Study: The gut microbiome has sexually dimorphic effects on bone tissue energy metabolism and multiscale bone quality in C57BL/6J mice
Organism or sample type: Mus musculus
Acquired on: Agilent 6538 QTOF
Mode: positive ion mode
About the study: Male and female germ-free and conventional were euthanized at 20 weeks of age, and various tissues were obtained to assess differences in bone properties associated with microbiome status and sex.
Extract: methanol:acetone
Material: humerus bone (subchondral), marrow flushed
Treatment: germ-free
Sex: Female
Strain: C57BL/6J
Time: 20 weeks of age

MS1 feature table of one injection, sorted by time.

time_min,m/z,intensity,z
18.64,126.957,2.0e3,-
18.64,297.164,1.3e3,-
18.64,100.074,1.3e3,-
18.64,105.068,1.2e3,-
18.64,1543.933,9.9e2,-
18.66,245.095,1.5e3,-
18.66,130.962,1.5e3,-
18.69,110.941,5.6e3,-
18.69,136.057,4.1e3,-
18.69,164.992,3.2e3,-
18.69,134.988,1.8e3,-
18.71,147.028,3.3e3,-
18.71,176.986,1.6e3,-
18.71,218.915,1.2e3,-
18.73,136.996,5.9e3,-
18.73,133.924,3.3e3,-
18.73,152.901,2.3e3,-
18.75,158.959,2.3e3,-
18.75,145.925,1.6e3,-
18.78,201.883,2.0e3,-
18.80,217.103,4.4e3,-
18.82,111.943,2.2e3,-
18.82,285.271,2.0e3,-
18.82,111.965,1.8e3,-
18.84,105.008,1.4e3,-
18.87,181.981,6.5e3,-
18.87,115.975,4.4e3,-
18.87,138.097,2.5e3,-
18.87,178.903,1.2e3,-
18.89,175.915,2.0e3,-
18.89,126.062,2.0e3,-
18.89,133.008,1.3e3,-
18.89,305.239,1.2e3,-
18.89,148.991,1.0e3,-
18.91,109.987,3.1e3,-
18.91,1221.977,2.2e3,-
18.91,102.951,1.9e3,-
18.91,116.947,1.3e3,-
18.91,106.062,1.2e3,-
18.93,107.006,3.5e3,-
